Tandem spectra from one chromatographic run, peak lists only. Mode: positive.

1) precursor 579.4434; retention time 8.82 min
mass=301.2105 | h=100
mass=576.3486 | h=20
mass=577.3618 | h=13
mass=302.2138 | h=12
mass=198.0790 | h=8
mass=340.4025 | h=7
mass=299.2474 | h=7
mass=152.0693 | h=7
mass=209.0759 | h=7
mass=164.0778 | h=7
mass=308.0700 | h=7
mass=407.3118 | h=7
mass=493.2522 | h=7
mass=576.4711 | h=7

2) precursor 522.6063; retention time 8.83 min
mass=270.3191 | h=100
mass=125.0604 | h=85
mass=265.1742 | h=83
mass=503.3326 | h=83
mass=520.3948 | h=82
mass=355.1924 | h=79
mass=441.2986 | h=77
mass=299.2717 | h=74
mass=123.1131 | h=73
mass=481.3231 | h=73
mass=402.3107 | h=71
mass=316.1887 | h=68
mass=432.3514 | h=68
mass=196.0564 | h=67

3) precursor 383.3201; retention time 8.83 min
mass=313.2079 | h=100
mass=295.1920 | h=78
mass=381.2411 | h=39
mass=296.1971 | h=33
mass=331.2086 | h=32
mass=314.2034 | h=20
mass=366.3268 | h=18
mass=198.0665 | h=17
mass=169.1048 | h=16
mass=291.2694 | h=16
mass=151.1529 | h=15
mass=299.1876 | h=15
mass=367.3368 | h=15
mass=302.2139 | h=15

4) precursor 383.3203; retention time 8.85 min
mass=295.1943 | h=100
mass=313.2047 | h=52
mass=296.2006 | h=38
mass=331.2138 | h=34
mass=341.1955 | h=27
mass=381.3161 | h=27
mass=360.2475 | h=22
mass=257.1566 | h=20
mass=381.2350 | h=18
mass=322.1659 | h=18
mass=350.2573 | h=17
mass=257.1821 | h=17
mass=337.2188 | h=16
mass=265.1583 | h=15

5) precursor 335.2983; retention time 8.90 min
mass=295.1920 | h=100
mass=313.2020 | h=72
mass=294.2311 | h=69
mass=333.1523 | h=60
mass=285.7249 | h=51
mass=276.2261 | h=47
mass=148.1025 | h=46
mass=285.2228 | h=45
mass=173.9632 | h=37
mass=189.1597 | h=37
mass=287.8893 | h=37
mass=303.7189 | h=37
mass=319.2997 | h=37
mass=211.1442 | h=36

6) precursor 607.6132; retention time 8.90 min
mass=589.5901 | h=100
mass=590.5922 | h=40
mass=571.5728 | h=21
mass=294.2903 | h=21
mass=605.4030 | h=19
mass=591.5959 | h=19
mass=293.2823 | h=15
mass=263.2699 | h=15
mass=559.5947 | h=14
mass=97.1062 | h=12
mass=572.5880 | h=12
mass=560.5744 | h=12
mass=572.6498 | h=12
mass=205.1234 | h=12

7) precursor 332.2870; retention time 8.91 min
mass=160.1124 | h=100
mass=148.9975 | h=84
mass=161.0657 | h=84
mass=302.3401 | h=81
mass=292.2687 | h=80
mass=140.9657 | h=77
mass=307.6753 | h=75
mass=295.1960 | h=69
mass=206.1651 | h=67
mass=45.9349 | h=66
mass=50.8978 | h=64
mass=330.2240 | h=63
mass=154.1280 | h=59
mass=285.2580 | h=59

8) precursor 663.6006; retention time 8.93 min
mass=335.2917 | h=100
mass=351.2878 | h=87
mass=336.2941 | h=51
mass=352.2883 | h=18
mass=661.4300 | h=13
mass=333.2460 | h=13
mass=487.9331 | h=10
mass=348.1927 | h=9
mass=342.2926 | h=8
mass=504.4349 | h=8
mass=356.8109 | h=7
mass=330.2640 | h=7
mass=341.7840 | h=7
mass=342.2080 | h=7

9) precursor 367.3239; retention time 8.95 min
mass=172.1300 | h=100
mass=338.2434 | h=93
mass=365.2608 | h=85
mass=325.1877 | h=69
mass=312.2693 | h=68
mass=337.2393 | h=68
mass=268.3110 | h=67
mass=233.1963 | h=66
mass=365.1364 | h=66
mass=147.0099 | h=65
mass=169.0169 | h=65
mass=217.1116 | h=60
mass=244.0698 | h=58
mass=268.2034 | h=58

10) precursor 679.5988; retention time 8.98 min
mass=351.2850 | h=100
mass=352.2882 | h=30
mass=303.2634 | h=11
mass=367.3207 | h=10
mass=392.3213 | h=9
mass=271.0754 | h=7
mass=235.0900 | h=7
mass=411.3620 | h=7
mass=499.3390 | h=7
mass=677.4511 | h=7
mass=562.3989 | h=7
mass=349.2754 | h=6
mass=270.9903 | h=6
mass=293.1400 | h=6

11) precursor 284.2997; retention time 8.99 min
mass=247.2366 | h=100
mass=265.2496 | h=86
mass=135.1117 | h=45
mass=125.0984 | h=44
mass=209.1884 | h=40
mass=135.8544 | h=29
mass=185.0920 | h=29
mass=137.0097 | h=29
mass=282.2814 | h=29
mass=151.1457 | h=28
mass=169.0992 | h=28
mass=52.0528 | h=27
mass=109.1027 | h=26
mass=216.0858 | h=26

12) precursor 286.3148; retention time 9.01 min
mass=284.2948 | h=100
mass=196.1367 | h=6
mass=267.2583 | h=6
mass=158.1113 | h=6
mass=187.0140 | h=6
mass=195.1707 | h=6
mass=192.1078 | h=6
mass=186.1794 | h=5
mass=220.9347 | h=5
mass=172.1407 | h=5
mass=245.1087 | h=5
mass=172.1616 | h=5
mass=135.1131 | h=5
mass=146.0747 | h=5

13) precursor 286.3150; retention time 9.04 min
mass=284.2945 | h=100
mass=284.3316 | h=17
mass=212.0672 | h=11
mass=215.8955 | h=11
mass=219.1006 | h=10
mass=268.1502 | h=10
mass=204.1748 | h=10
mass=95.0829 | h=9
mass=234.1141 | h=9
mass=98.9701 | h=9
mass=165.0526 | h=9
mass=276.1545 | h=9
mass=156.0981 | h=9
mass=268.1959 | h=9

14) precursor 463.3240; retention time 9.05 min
mass=182.0234 | h=100
mass=220.9427 | h=90
mass=373.2887 | h=88
mass=147.0842 | h=87
mass=390.1673 | h=83
mass=151.0692 | h=78
mass=121.1026 | h=77
mass=205.8818 | h=77
mass=143.0881 | h=75
mass=226.9467 | h=72
mass=327.9633 | h=70
mass=377.7702 | h=70
mass=424.3837 | h=68
mass=430.2957 | h=68

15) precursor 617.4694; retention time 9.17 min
mass=579.4689 | h=100
mass=313.2859 | h=62
mass=266.9040 | h=60
mass=151.1111 | h=56
mass=225.0801 | h=56
mass=258.0758 | h=56
mass=322.1757 | h=54
mass=315.2227 | h=53
mass=430.2882 | h=53
mass=581.3451 | h=53
mass=596.5248 | h=53
mass=130.0354 | h=51
mass=315.1556 | h=51
mass=336.2654 | h=51

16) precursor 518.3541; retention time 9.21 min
mass=421.3367 | h=100
mass=371.2399 | h=96
mass=270.3144 | h=94
mass=515.3178 | h=93
mass=443.3585 | h=83
mass=221.0626 | h=81
mass=314.1186 | h=78
mass=187.0228 | h=77
mass=249.1203 | h=77
mass=423.2712 | h=77
mass=222.0752 | h=71
mass=208.0622 | h=68
mass=225.0688 | h=68
mass=243.0760 | h=68

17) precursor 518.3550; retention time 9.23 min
mass=500.3333 | h=100
mass=276.0817 | h=97
mass=270.3097 | h=95
mass=221.0617 | h=89
mass=451.1993 | h=85
mass=247.1293 | h=72
mass=290.1068 | h=66
mass=412.2188 | h=64
mass=148.0347 | h=62
mass=225.8156 | h=62
mass=235.1422 | h=61
mass=250.0718 | h=61
mass=502.3596 | h=61
mass=387.2140 | h=59

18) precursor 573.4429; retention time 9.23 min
mass=570.3021 | h=100
mass=507.2323 | h=94
mass=270.1820 | h=84
mass=507.3276 | h=79
mass=177.1275 | h=75
mass=325.1301 | h=75
mass=151.1333 | h=70
mass=240.1554 | h=70
mass=319.2394 | h=70
mass=494.5217 | h=70
mass=571.1366 | h=70
mass=317.1696 | h=68
mass=526.4575 | h=67
mass=549.2714 | h=67

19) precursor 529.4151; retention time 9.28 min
mass=529.4078 | h=100
mass=173.1008 | h=10
mass=216.1478 | h=9
mass=227.1245 | h=9
mass=427.3136 | h=9
mass=462.8743 | h=8
mass=175.9166 | h=8
mass=172.8862 | h=8
mass=450.2573 | h=8
mass=95.0852 | h=8
mass=412.3161 | h=8
mass=430.9086 | h=7
mass=109.1030 | h=7
mass=192.1166 | h=7

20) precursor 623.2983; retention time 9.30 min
mass=545.2493 | h=100
mass=573.2507 | h=47
mass=546.2476 | h=43
mass=559.2466 | h=42
mass=475.2070 | h=39
mass=477.2220 | h=37
mass=578.2778 | h=36
mass=422.2451 | h=36
mass=574.2498 | h=36
mass=508.2469 | h=35
mass=605.2636 | h=31
mass=421.3475 | h=27
mass=505.2163 | h=26
mass=507.2379 | h=26

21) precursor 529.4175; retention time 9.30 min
mass=242.9356 | h=100
mass=349.3124 | h=66
mass=289.3529 | h=65
mass=226.9563 | h=62
mass=323.9964 | h=61
mass=313.2787 | h=59
mass=489.2461 | h=58
mass=526.4017 | h=58
mass=173.0559 | h=57
mass=199.8669 | h=57
mass=414.7514 | h=57
mass=521.1500 | h=57
mass=375.6963 | h=55
mass=431.2628 | h=55

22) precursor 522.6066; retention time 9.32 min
mass=173.0164 | h=100
mass=251.2062 | h=96
mass=246.8689 | h=93
mass=490.3070 | h=93
mass=423.3102 | h=89
mass=131.0881 | h=88
mass=168.9205 | h=86
mass=270.3060 | h=82
mass=358.1606 | h=82
mass=388.8447 | h=81
mass=520.0533 | h=77
mass=365.2157 | h=75
mass=112.8596 | h=74
mass=501.3192 | h=74

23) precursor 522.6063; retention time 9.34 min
mass=203.1128 | h=100
mass=256.0844 | h=98
mass=443.3543 | h=96
mass=331.2585 | h=93
mass=455.3013 | h=91
mass=455.2573 | h=87
mass=124.0863 | h=82
mass=173.0954 | h=82
mass=229.1379 | h=82
mass=391.2653 | h=82
mass=226.9500 | h=80
mass=425.3235 | h=80
mass=233.1500 | h=78
mass=269.1389 | h=78

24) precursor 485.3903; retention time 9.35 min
mass=261.2216 | h=100
mass=337.2330 | h=100
mass=466.3477 | h=94
mass=300.2392 | h=92
mass=271.8229 | h=91
mass=381.0346 | h=91
mass=195.0595 | h=89
mass=207.1719 | h=89
mass=203.1327 | h=85
mass=339.3268 | h=85
mass=483.2162 | h=85
mass=225.1546 | h=83
mass=483.3448 | h=83
mass=483.5312 | h=83

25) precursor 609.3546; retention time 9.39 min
mass=479.2444 | h=100
mass=522.2996 | h=77
mass=607.4019 | h=58
mass=508.2847 | h=49
mass=434.2489 | h=47
mass=325.2486 | h=46
mass=494.1104 | h=44
mass=269.1951 | h=43
mass=582.3038 | h=42
mass=476.2539 | h=42
mass=560.8953 | h=42
mass=299.1409 | h=41
mass=313.1385 | h=41
mass=581.3116 | h=41

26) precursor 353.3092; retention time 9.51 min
mass=334.2329 | h=100
mass=158.9638 | h=98
mass=219.8651 | h=88
mass=335.2160 | h=88
mass=259.8700 | h=79
mass=325.2488 | h=79
mass=351.1878 | h=77
mass=351.2764 | h=75
mass=331.3067 | h=73
mass=350.1992 | h=71
mass=197.1504 | h=69
mass=277.1753 | h=69
mass=313.2924 | h=50

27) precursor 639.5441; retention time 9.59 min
mass=331.2599 | h=100
mass=332.2638 | h=20
mass=334.3119 | h=13
mass=331.3069 | h=9
mass=637.4199 | h=9
mass=377.1456 | h=8
mass=167.0280 | h=7
mass=393.2888 | h=6
mass=523.3668 | h=6
mass=149.0936 | h=6
mass=637.4794 | h=6
mass=156.0714 | h=6
mass=333.2587 | h=6
mass=539.4006 | h=6

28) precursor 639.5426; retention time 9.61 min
mass=331.2588 | h=100
mass=332.2621 | h=31
mass=637.4258 | h=13
mass=205.1689 | h=12
mass=163.1485 | h=10
mass=165.0913 | h=10
mass=234.2334 | h=10
mass=438.4930 | h=10
mass=420.7966 | h=10
mass=329.2336 | h=10
mass=397.1812 | h=9
mass=226.9470 | h=9
mass=535.2748 | h=9
mass=334.3014 | h=9

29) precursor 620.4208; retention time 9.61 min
mass=309.2788 | h=100
mass=617.4124 | h=90
mass=618.4359 | h=71
mass=237.1605 | h=55
mass=233.0528 | h=44
mass=281.1417 | h=44
mass=360.3266 | h=41
mass=376.2099 | h=41
mass=343.2207 | h=40
mass=465.0641 | h=40
mass=605.3409 | h=39
mass=310.2833 | h=39
mass=273.1932 | h=38
mass=527.6404 | h=38

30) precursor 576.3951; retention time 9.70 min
mass=573.8983 | h=100
mass=565.8978 | h=79
mass=187.0932 | h=77
mass=204.0929 | h=77
mass=295.1781 | h=73
mass=573.3407 | h=73
mass=574.4458 | h=73
mass=281.1852 | h=70
mass=290.7226 | h=68
mass=494.2692 | h=66
mass=177.0903 | h=65
mass=574.4012 | h=65
mass=435.3718 | h=64
mass=431.2594 | h=62

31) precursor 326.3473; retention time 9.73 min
mass=256.2626 | h=100
mass=271.1907 | h=27
mass=309.3290 | h=25
mass=212.8715 | h=23
mass=262.1398 | h=23
mass=117.1153 | h=21
mass=128.9599 | h=21
mass=257.2674 | h=21
mass=289.1911 | h=21
mass=129.9018 | h=20
mass=157.0849 | h=20
mass=285.2791 | h=20
mass=98.1012 | h=19
mass=145.1409 | h=19

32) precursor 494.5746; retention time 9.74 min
mass=288.9183 | h=100
mass=242.2901 | h=84
mass=344.1474 | h=75
mass=477.3740 | h=75
mass=492.0134 | h=75
mass=290.7976 | h=73
mass=318.7917 | h=72
mass=226.9584 | h=67
mass=318.8806 | h=67
mass=491.3004 | h=66
mass=276.1920 | h=64
mass=331.2921 | h=63
mass=157.1024 | h=61
mass=158.9663 | h=61

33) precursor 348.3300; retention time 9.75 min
mass=276.2053 | h=100
mass=199.1282 | h=81
mass=146.0391 | h=77
mass=136.9263 | h=60
mass=145.1050 | h=60
mass=275.1148 | h=59
mass=322.1371 | h=58
mass=163.0700 | h=56
mass=244.0169 | h=56
mass=279.1635 | h=51
mass=168.9729 | h=49
mass=303.2304 | h=49
mass=315.8740 | h=49
mass=301.2168 | h=48

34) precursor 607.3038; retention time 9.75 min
mass=547.2690 | h=100
mass=548.2714 | h=76
mass=461.2326 | h=54
mass=488.2516 | h=41
mass=505.2280 | h=40
mass=549.2734 | h=40
mass=459.2231 | h=29
mass=460.2264 | h=26
mass=336.9307 | h=22
mass=501.3479 | h=21
mass=605.3892 | h=20
mass=519.2383 | h=19
mass=432.1849 | h=18
mass=516.2516 | h=18

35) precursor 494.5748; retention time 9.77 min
mass=226.9504 | h=100
mass=492.5518 | h=69
mass=425.3040 | h=53
mass=270.3144 | h=51
mass=342.1969 | h=48
mass=479.9418 | h=48
mass=438.2394 | h=47
mass=491.2963 | h=47
mass=313.2758 | h=46
mass=477.1815 | h=46
mass=128.1430 | h=43
mass=451.3189 | h=43
mass=240.2603 | h=42
mass=242.2776 | h=42

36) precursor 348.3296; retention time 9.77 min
mass=150.9034 | h=100
mass=149.1313 | h=98
mass=309.2694 | h=90
mass=313.2688 | h=86
mass=321.8870 | h=86
mass=179.1809 | h=83

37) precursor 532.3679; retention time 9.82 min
mass=532.3611 | h=100
mass=529.3816 | h=20
mass=465.2218 | h=16
mass=496.8312 | h=13
mass=316.7982 | h=11
mass=431.3762 | h=11
mass=521.8748 | h=11
mass=525.5137 | h=11
mass=253.2842 | h=10
mass=529.8256 | h=10
mass=317.1774 | h=10
mass=411.1738 | h=10
mass=360.0897 | h=10
mass=247.1673 | h=9

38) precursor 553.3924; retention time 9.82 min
mass=551.3506 | h=100
mass=550.3753 | h=61
mass=551.6363 | h=50
mass=161.0964 | h=49
mass=550.9109 | h=49
mass=550.6313 | h=46
mass=247.1329 | h=44
mass=319.1974 | h=44
mass=189.0698 | h=41
mass=227.9507 | h=41
mass=185.1334 | h=41
mass=330.2393 | h=40
mass=492.1092 | h=39
mass=195.0631 | h=37

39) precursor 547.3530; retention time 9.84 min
mass=545.3666 | h=100
mass=435.2117 | h=52
mass=396.8130 | h=46
mass=244.1933 | h=41
mass=173.1282 | h=40
mass=544.3871 | h=40
mass=474.7285 | h=37
mass=407.3402 | h=36
mass=351.2278 | h=35
mass=172.1125 | h=34
mass=363.3102 | h=34
mass=483.3312 | h=34
mass=544.3323 | h=34
mass=235.1668 | h=33

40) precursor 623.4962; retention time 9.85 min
mass=531.4012 | h=100
mass=549.4066 | h=82
mass=463.3219 | h=55
mass=475.3361 | h=51
mass=621.3631 | h=48
mass=621.4506 | h=48
mass=621.4167 | h=46
mass=122.0642 | h=38
mass=451.0093 | h=38
mass=620.4798 | h=38
mass=451.2967 | h=36
mass=249.1861 | h=35
mass=263.1661 | h=35
mass=286.1464 | h=35

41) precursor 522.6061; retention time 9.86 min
mass=270.3144 | h=100
mass=520.4147 | h=46
mass=520.5806 | h=37
mass=520.3774 | h=27
mass=271.0957 | h=25
mass=278.1801 | h=24
mass=205.0894 | h=22
mass=485.3987 | h=22
mass=395.2213 | h=21
mass=269.1625 | h=21
mass=520.2249 | h=21
mass=137.0963 | h=21
mass=454.3333 | h=20
mass=266.1669 | h=19

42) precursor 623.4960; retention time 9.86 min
mass=476.3409 | h=100
mass=475.3373 | h=97
mass=549.4086 | h=58
mass=621.4451 | h=55
mass=463.3426 | h=38
mass=391.2739 | h=38
mass=323.2503 | h=37
mass=167.1025 | h=35
mass=263.1601 | h=35
mass=491.3401 | h=33
mass=221.1528 | h=33
mass=433.3288 | h=33
mass=219.1338 | h=30
mass=620.4398 | h=27

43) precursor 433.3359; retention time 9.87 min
mass=226.9493 | h=100
mass=395.2437 | h=66
mass=431.3133 | h=60
mass=122.0576 | h=46
mass=231.1221 | h=24
mass=121.0362 | h=23
mass=333.3347 | h=22
mass=241.2022 | h=21
mass=184.1434 | h=20
mass=251.2418 | h=20
mass=249.2049 | h=19
mass=333.2740 | h=19
mass=431.7766 | h=19
mass=339.3020 | h=18

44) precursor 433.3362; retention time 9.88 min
mass=226.9508 | h=100
mass=431.3124 | h=36
mass=395.2401 | h=27
mass=413.3435 | h=20
mass=228.9528 | h=17
mass=184.8867 | h=16
mass=305.2053 | h=14
mass=333.2716 | h=14
mass=159.9664 | h=14
mass=323.2988 | h=14
mass=121.0351 | h=13
mass=122.0566 | h=13
mass=320.8632 | h=13
mass=209.0183 | h=13

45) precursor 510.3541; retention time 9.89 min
mass=508.5784 | h=100
mass=507.3437 | h=17
mass=463.3045 | h=14
mass=487.4482 | h=11
mass=241.1371 | h=11
mass=358.2634 | h=10
mass=254.1522 | h=10
mass=427.3457 | h=10
mass=312.0510 | h=9
mass=433.3326 | h=9
mass=191.1109 | h=9
mass=217.1613 | h=9
mass=413.2706 | h=9
mass=507.7998 | h=9

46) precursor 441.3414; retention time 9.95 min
mass=165.0893 | h=100
mass=427.3557 | h=92
mass=327.2724 | h=90
mass=438.2201 | h=84
mass=133.0945 | h=66
mass=399.2529 | h=65
mass=385.3405 | h=59
mass=439.3666 | h=57
mass=299.2303 | h=56
mass=427.4203 | h=55
mass=439.2340 | h=55
mass=439.3510 | h=55
mass=169.0245 | h=52
mass=215.1482 | h=50

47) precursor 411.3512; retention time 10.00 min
mass=411.3453 | h=100
mass=371.1579 | h=14
mass=409.2744 | h=8
mass=393.3542 | h=8
mass=201.1612 | h=7
mass=313.2516 | h=7
mass=184.1274 | h=6
mass=213.8282 | h=6
mass=243.1909 | h=6
mass=323.1348 | h=6
mass=409.3014 | h=6
mass=397.3424 | h=6
mass=409.4160 | h=6
mass=409.4563 | h=6

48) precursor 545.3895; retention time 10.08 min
mass=545.3856 | h=100
mass=303.1187 | h=64
mass=542.5618 | h=57
mass=543.3951 | h=55
mass=504.2668 | h=51
mass=270.9745 | h=47
mass=476.2198 | h=47
mass=448.1821 | h=44
mass=476.2549 | h=42
mass=217.0851 | h=41
mass=474.2250 | h=41
mass=504.8924 | h=36
mass=461.1962 | h=35
mass=477.2363 | h=32

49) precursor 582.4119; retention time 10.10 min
mass=582.4061 | h=100
mass=226.9471 | h=12
mass=243.9332 | h=11
mass=107.9690 | h=10
mass=137.0964 | h=10
mass=168.9937 | h=10
mass=121.1010 | h=10
mass=227.9577 | h=10
mass=444.8726 | h=9
mass=513.2718 | h=9
mass=272.1718 | h=9
mass=290.1703 | h=8
mass=507.3776 | h=8
mass=342.0831 | h=8

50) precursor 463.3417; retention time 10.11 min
mass=188.1022 | h=100
mass=463.3467 | h=100
mass=199.1283 | h=96
mass=163.1184 | h=92
mass=200.9975 | h=92
mass=427.3535 | h=91
mass=346.7999 | h=89
mass=461.3607 | h=87
mass=135.0835 | h=85
mass=425.4359 | h=85
mass=377.1571 | h=83
mass=410.4716 | h=83
mass=136.0777 | h=81
mass=330.2535 | h=81

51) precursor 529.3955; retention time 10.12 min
mass=235.0918 | h=100
mass=527.3726 | h=91
mass=226.9501 | h=88
mass=261.1064 | h=44
mass=136.1100 | h=43
mass=305.1568 | h=40
mass=463.2568 | h=40
mass=526.3435 | h=39
mass=151.1456 | h=37
mass=284.3178 | h=37
mass=485.3529 | h=37
mass=312.1461 | h=37
mass=400.8271 | h=37
mass=485.3854 | h=35

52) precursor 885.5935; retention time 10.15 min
mass=495.2982 | h=100
mass=494.5649 | h=52
mass=413.2654 | h=47
mass=496.3002 | h=46
mass=414.2713 | h=23
mass=495.5657 | h=19
mass=495.3822 | h=13
mass=226.9505 | h=12
mass=885.5844 | h=11
mass=301.1431 | h=8
mass=430.9142 | h=7
mass=70.9572 | h=7
mass=497.3037 | h=7
mass=883.5405 | h=7

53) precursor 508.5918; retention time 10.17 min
mass=413.2677 | h=100
mass=197.1158 | h=96
mass=109.1017 | h=91
mass=371.1703 | h=68
mass=293.2826 | h=61
mass=438.2351 | h=60
mass=446.3339 | h=54
mass=465.3581 | h=53
mass=271.1545 | h=52
mass=163.1054 | h=51
mass=149.1312 | h=50
mass=217.1298 | h=50
mass=139.0231 | h=50
mass=467.3361 | h=50

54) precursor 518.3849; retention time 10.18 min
mass=473.3215 | h=100
mass=361.1915 | h=85
mass=518.3909 | h=32
mass=451.3741 | h=29
mass=516.5180 | h=29
mass=474.3252 | h=27
mass=249.0685 | h=25
mass=305.1344 | h=25
mass=515.4034 | h=24
mass=485.2956 | h=24
mass=417.2578 | h=21
mass=270.3141 | h=20
mass=478.3472 | h=17
mass=493.2832 | h=16

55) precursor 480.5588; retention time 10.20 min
mass=413.2684 | h=100
mass=254.2809 | h=50
mass=437.3528 | h=50
mass=284.3415 | h=49
mass=381.3661 | h=49
mass=244.1476 | h=48
mass=181.0909 | h=47
mass=259.0493 | h=46
mass=265.1485 | h=45
mass=458.1509 | h=45
mass=184.8815 | h=43
mass=399.2630 | h=43
mass=478.3167 | h=43
mass=226.2497 | h=42

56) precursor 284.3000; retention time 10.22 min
mass=123.1201 | h=100
mass=267.0906 | h=98
mass=149.1342 | h=87
mass=251.1636 | h=87
mass=266.2878 | h=87
mass=241.1163 | h=83
mass=169.1182 | h=78
mass=114.0900 | h=77
mass=170.8333 | h=75
mass=174.0479 | h=75
mass=124.9487 | h=67
mass=185.0145 | h=67
mass=97.1046 | h=63
mass=239.1364 | h=60

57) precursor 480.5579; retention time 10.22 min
mass=414.2552 | h=100
mass=223.1773 | h=88
mass=240.2703 | h=88
mass=369.2722 | h=81
mass=256.3056 | h=70
mass=424.3290 | h=69
mass=182.8929 | h=67
mass=379.0541 | h=67
mass=267.1231 | h=66
mass=242.9306 | h=64
mass=351.2511 | h=63
mass=382.2225 | h=63
mass=395.2892 | h=63
mass=401.3385 | h=63

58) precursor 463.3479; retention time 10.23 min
mass=226.9532 | h=100
mass=424.3297 | h=70
mass=292.1609 | h=60
mass=421.3497 | h=52
mass=461.2712 | h=52
mass=461.3159 | h=52
mass=427.3525 | h=51
mass=342.2053 | h=50
mass=289.2867 | h=49
mass=200.8652 | h=48
mass=177.1731 | h=46
mass=243.2037 | h=46
mass=174.9417 | h=45
mass=317.2557 | h=45

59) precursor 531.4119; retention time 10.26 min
mass=193.1195 | h=100
mass=529.3920 | h=77
mass=226.9471 | h=65
mass=529.3232 | h=42
mass=279.1635 | h=33
mass=374.2591 | h=33
mass=432.9180 | h=32
mass=109.1049 | h=32
mass=529.5635 | h=32
mass=429.8261 | h=30
mass=363.3551 | h=30
mass=453.7855 | h=28
mass=465.3692 | h=28
mass=527.8461 | h=28

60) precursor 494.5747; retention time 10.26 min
mass=427.2717 | h=100
mass=242.2756 | h=94
mass=197.1137 | h=88
mass=452.4891 | h=77
mass=362.9342 | h=67
mass=109.0987 | h=65
mass=338.6529 | h=64
mass=90.9792 | h=63
mass=243.2896 | h=61
mass=225.0921 | h=60
mass=235.0931 | h=60
mass=415.3113 | h=60
mass=460.8290 | h=60
mass=271.3193 | h=57

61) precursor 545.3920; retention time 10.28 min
mass=303.1194 | h=100
mass=217.0830 | h=84
mass=195.1010 | h=42
mass=235.0930 | h=40
mass=304.1206 | h=20
mass=153.0901 | h=20
mass=218.0856 | h=14
mass=236.0995 | h=9
mass=528.3762 | h=8
mass=154.0908 | h=8
mass=134.0321 | h=8
mass=543.4067 | h=7
mass=250.0766 | h=6
mass=305.1276 | h=6

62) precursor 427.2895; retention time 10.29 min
mass=226.9514 | h=100
mass=425.3505 | h=38
mass=250.1762 | h=34
mass=391.3385 | h=33
mass=109.1008 | h=30
mass=387.1508 | h=29
mass=329.1541 | h=29
mass=151.1429 | h=26
mass=389.2790 | h=26
mass=146.1051 | h=25
mass=259.2377 | h=25
mass=315.1521 | h=25
mass=314.8484 | h=24
mass=225.1309 | h=24

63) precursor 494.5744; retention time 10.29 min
mass=455.3353 | h=100
mass=294.2827 | h=80
mass=427.2786 | h=80
mass=226.9481 | h=77
mass=456.3525 | h=61
mass=271.3138 | h=58
mass=242.2809 | h=56
mass=492.5463 | h=55
mass=414.2533 | h=54
mass=384.2233 | h=51
mass=437.2245 | h=49
mass=437.3434 | h=49
mass=270.3152 | h=48
mass=283.8142 | h=48

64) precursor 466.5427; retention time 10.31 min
mass=427.2806 | h=100
mass=428.2811 | h=63
mass=464.3492 | h=35
mass=463.3372 | h=30
mass=129.9832 | h=25
mass=463.7746 | h=22
mass=249.1982 | h=19
mass=463.2879 | h=19
mass=137.1287 | h=17
mass=423.3192 | h=16
mass=188.0962 | h=16
mass=258.0663 | h=16
mass=464.7893 | h=16
mass=265.9554 | h=15

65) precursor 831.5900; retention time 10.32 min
mass=427.2818 | h=100
mass=428.2851 | h=46
mass=226.9529 | h=12
mass=430.9119 | h=7
mass=216.9280 | h=7
mass=145.1095 | h=7
mass=407.8096 | h=6
mass=159.0764 | h=6
mass=427.3498 | h=6
mass=253.1440 | h=6
mass=289.2617 | h=6
mass=362.9283 | h=6
mass=401.9292 | h=6
mass=785.4853 | h=6

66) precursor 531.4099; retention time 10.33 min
mass=529.3842 | h=100
mass=528.4217 | h=14
mass=235.0891 | h=12
mass=111.1158 | h=11
mass=443.2977 | h=10
mass=250.1600 | h=10
mass=529.3097 | h=10
mass=193.1185 | h=9
mass=259.1731 | h=9
mass=317.2501 | h=9
mass=226.9558 | h=9
mass=362.9279 | h=9
mass=156.0931 | h=8
mass=363.1647 | h=8

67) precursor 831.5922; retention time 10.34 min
mass=427.2793 | h=100
mass=428.2821 | h=45
mass=429.2974 | h=13
mass=303.1148 | h=9
mass=476.1674 | h=9
mass=430.9052 | h=9
mass=349.2375 | h=8
mass=697.4276 | h=8
mass=226.9565 | h=8
mass=379.9084 | h=8
mass=344.2457 | h=8
mass=379.3307 | h=8
mass=279.1790 | h=7
mass=426.1443 | h=7

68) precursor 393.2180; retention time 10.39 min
mass=391.2021 | h=100
mass=184.1218 | h=45
mass=390.3025 | h=45
mass=190.9817 | h=41
mass=145.0999 | h=41
mass=372.2066 | h=39
mass=288.2950 | h=37
mass=156.9751 | h=36
mass=391.2388 | h=33
mass=226.9502 | h=32
mass=149.0289 | h=31
mass=177.0852 | h=31
mass=215.0257 | h=31
mass=202.8752 | h=30

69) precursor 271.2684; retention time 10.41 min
mass=269.2144 | h=100
mass=103.0667 | h=82
mass=219.2219 | h=82
mass=146.9638 | h=79
mass=249.0507 | h=79
mass=245.8355 | h=75
mass=111.1119 | h=71
mass=181.1522 | h=71
mass=121.1007 | h=70
mass=110.9231 | h=66
mass=205.1176 | h=66

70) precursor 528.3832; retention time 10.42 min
mass=226.9593 | h=100
mass=525.2941 | h=94
mass=525.6093 | h=65
mass=317.1320 | h=60
mass=235.0942 | h=54
mass=249.7830 | h=34
mass=524.6066 | h=34
mass=309.1186 | h=30
mass=280.1982 | h=28
mass=360.2888 | h=27
mass=526.6125 | h=27
mass=464.3477 | h=26
mass=525.3648 | h=25
mass=427.2830 | h=25

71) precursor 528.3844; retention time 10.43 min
mass=427.2875 | h=100
mass=526.2955 | h=74
mass=525.2913 | h=68
mass=525.6067 | h=64
mass=217.0838 | h=61
mass=226.9524 | h=57
mass=524.6003 | h=48
mass=496.4142 | h=45
mass=188.1596 | h=44
mass=396.9285 | h=42
mass=494.6864 | h=40
mass=525.4050 | h=40
mass=455.7476 | h=37
mass=428.2918 | h=35

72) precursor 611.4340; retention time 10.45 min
mass=200.9555 | h=100
mass=609.3943 | h=88
mass=158.9691 | h=71
mass=608.9470 | h=67
mass=609.4628 | h=60
mass=226.9500 | h=55
mass=323.2355 | h=54
mass=234.1827 | h=51
mass=520.7076 | h=50
mass=211.1508 | h=49
mass=608.6742 | h=49
mass=565.2843 | h=48
mass=590.3946 | h=46
mass=475.3414 | h=45

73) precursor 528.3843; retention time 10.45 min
mass=226.9507 | h=100
mass=525.6045 | h=94
mass=526.2925 | h=94
mass=267.9174 | h=80
mass=430.9304 | h=80
mass=346.9229 | h=76
mass=277.1892 | h=72
mass=314.8039 | h=63
mass=392.8595 | h=63
mass=429.2877 | h=63
mass=425.0222 | h=62
mass=302.2270 | h=60
mass=433.1684 | h=60
mass=328.1454 | h=59

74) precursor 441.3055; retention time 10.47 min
mass=439.2791 | h=100
mass=315.1493 | h=40
mass=366.2752 | h=35
mass=250.2523 | h=31
mass=385.0321 | h=29
mass=425.3618 | h=29
mass=275.1143 | h=28
mass=404.1333 | h=28
mass=158.9738 | h=27
mass=216.0250 | h=25
mass=318.3087 | h=25
mass=372.1683 | h=25
mass=423.3774 | h=25
mass=226.9482 | h=25

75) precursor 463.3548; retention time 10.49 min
mass=461.3451 | h=100
mass=275.1677 | h=53
mass=159.0792 | h=49
mass=393.2072 | h=46
mass=149.0998 | h=45
mass=337.1390 | h=44
mass=182.9005 | h=43
mass=300.2746 | h=40
mass=461.4796 | h=38
mass=226.9538 | h=37
mass=257.1277 | h=37
mass=445.3552 | h=36
mass=137.0940 | h=35
mass=158.9649 | h=35

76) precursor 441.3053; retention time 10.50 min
mass=439.2805 | h=100
mass=175.0175 | h=89
mass=438.5037 | h=51
mass=315.1578 | h=46
mass=226.9492 | h=44
mass=286.3147 | h=40
mass=439.3399 | h=38
mass=439.5277 | h=38
mass=400.2854 | h=37
mass=139.1475 | h=35
mass=374.8836 | h=34
mass=213.0690 | h=33
mass=235.1728 | h=31
mass=341.2550 | h=31

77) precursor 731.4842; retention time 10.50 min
mass=417.2599 | h=100
mass=361.1991 | h=62
mass=418.2638 | h=35
mass=362.2033 | h=13
mass=277.1425 | h=12
mass=543.3928 | h=10
mass=226.9445 | h=9
mass=627.4193 | h=9
mass=727.4656 | h=9
mass=331.2251 | h=7
mass=728.4639 | h=7
mass=375.1958 | h=7
mass=419.2599 | h=7
mass=559.3834 | h=7

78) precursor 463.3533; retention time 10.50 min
mass=463.3467 | h=100
mass=461.3415 | h=70
mass=158.9641 | h=69
mass=226.9524 | h=47
mass=242.2829 | h=47
mass=149.0236 | h=31
mass=221.1446 | h=29
mass=460.3812 | h=29
mass=269.1853 | h=27
mass=423.3239 | h=27
mass=402.1949 | h=26
mass=420.3074 | h=26
mass=461.2811 | h=26
mass=247.1669 | h=25

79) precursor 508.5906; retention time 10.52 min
mass=441.2974 | h=100
mass=442.3069 | h=46
mass=467.3567 | h=37
mass=306.8942 | h=31
mass=90.9775 | h=28
mass=180.0773 | h=28
mass=505.3339 | h=28
mass=500.3056 | h=27
mass=439.1499 | h=24
mass=437.2361 | h=23
mass=505.3888 | h=23
mass=424.9103 | h=22
mass=465.0263 | h=22
mass=475.4052 | h=21

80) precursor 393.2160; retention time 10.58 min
mass=391.1711 | h=100
mass=170.9912 | h=96
mass=335.2589 | h=96
mass=159.9637 | h=91
mass=95.0888 | h=88
mass=158.9671 | h=84
mass=116.9256 | h=82
mass=120.9824 | h=81
mass=252.7356 | h=81
mass=127.0390 | h=74
mass=297.0683 | h=74
mass=226.9561 | h=70
mass=317.2932 | h=68
mass=149.0194 | h=67

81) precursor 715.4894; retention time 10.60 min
mass=629.4425 | h=100
mass=226.9530 | h=95
mass=713.4961 | h=95
mass=158.9608 | h=65
mass=631.4718 | h=62
mass=713.4554 | h=57
mass=184.8904 | h=57
mass=630.4461 | h=57
mass=712.4319 | h=55
mass=512.8699 | h=50
mass=346.2067 | h=45
mass=304.1979 | h=41
mass=227.0944 | h=40
mass=583.3872 | h=40

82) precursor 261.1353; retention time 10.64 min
mass=140.0036 | h=100
mass=259.1156 | h=96
mass=95.8884 | h=60
mass=229.1719 | h=57
mass=245.1033 | h=55
mass=169.9264 | h=53
mass=216.8831 | h=53
mass=107.9669 | h=52
mass=156.9877 | h=49

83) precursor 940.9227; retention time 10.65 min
mass=522.5980 | h=100
mass=523.6011 | h=60
mass=226.9507 | h=19
mass=524.6071 | h=15
mass=441.2903 | h=8
mass=520.5756 | h=7
mass=430.9078 | h=6
mass=447.0665 | h=6
mass=771.4887 | h=6
mass=566.8885 | h=5
mass=372.1455 | h=5
mass=270.3100 | h=5
mass=438.4983 | h=5
mass=735.4466 | h=5

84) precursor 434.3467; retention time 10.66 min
mass=149.0269 | h=100
mass=252.8793 | h=98
mass=275.1643 | h=55
mass=363.2116 | h=54
mass=374.9763 | h=49
mass=348.2949 | h=45
mass=432.7242 | h=42
mass=133.9777 | h=41
mass=226.9459 | h=41
mass=321.8764 | h=39
mass=184.8860 | h=38
mass=179.1030 | h=37
mass=331.1689 | h=37
mass=316.1534 | h=36

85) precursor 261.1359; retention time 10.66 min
mass=141.9861 | h=100
mass=156.9677 | h=70
mass=259.2222 | h=70
mass=259.1517 | h=65
mass=259.0748 | h=63
mass=259.0236 | h=61
mass=259.1101 | h=58

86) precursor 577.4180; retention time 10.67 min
mass=441.2961 | h=100
mass=442.2993 | h=61
mass=335.1465 | h=59
mass=191.1051 | h=30
mass=336.1509 | h=26
mass=143.1057 | h=25
mass=249.1088 | h=23
mass=575.4083 | h=22
mass=575.3754 | h=17
mass=492.2939 | h=15
mass=166.0801 | h=14
mass=545.3707 | h=14
mass=301.2167 | h=14
mass=149.0949 | h=13

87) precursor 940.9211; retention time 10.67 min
mass=522.5966 | h=100
mass=523.6001 | h=47
mass=524.6026 | h=14
mass=226.9529 | h=11
mass=362.9265 | h=7
mass=937.5422 | h=6
mass=441.2963 | h=6
mass=430.9199 | h=6
mass=226.9776 | h=5
mass=521.4047 | h=5
mass=525.6154 | h=5
mass=434.3278 | h=4
mass=458.8667 | h=4
mass=564.6300 | h=4

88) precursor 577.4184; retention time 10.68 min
mass=441.2953 | h=100
mass=249.1115 | h=78
mass=442.2959 | h=49
mass=166.0622 | h=39
mass=335.1456 | h=36
mass=575.3832 | h=21
mass=336.1493 | h=18
mass=191.1017 | h=16
mass=250.1155 | h=14
mass=185.1183 | h=13
mass=192.1088 | h=11
mass=378.1931 | h=10
mass=226.9482 | h=10
mass=377.1991 | h=10

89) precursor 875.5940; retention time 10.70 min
mass=457.2708 | h=100
mass=461.3586 | h=30
mass=458.2736 | h=25
mass=441.2969 | h=21
mass=442.3019 | h=14
mass=459.2699 | h=14
mass=455.3031 | h=13
mass=462.3546 | h=12
mass=456.3232 | h=11
mass=454.3045 | h=10
mass=158.9625 | h=9
mass=443.3030 | h=9
mass=522.5785 | h=9
mass=430.9176 | h=9

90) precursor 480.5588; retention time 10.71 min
mass=441.2974 | h=100
mass=442.3000 | h=27
mass=443.3042 | h=7

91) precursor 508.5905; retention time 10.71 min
mass=441.2965 | h=100
mass=442.3000 | h=31
mass=443.2998 | h=9
mass=506.3552 | h=6
mass=505.3380 | h=5

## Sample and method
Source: Cyanobacteria
Mass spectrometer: maXis
Preparation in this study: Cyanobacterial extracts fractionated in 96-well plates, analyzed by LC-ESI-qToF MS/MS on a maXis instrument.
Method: LC-ESI-qToF MS/MS, maXis
Title: Cyanobacteria
Repository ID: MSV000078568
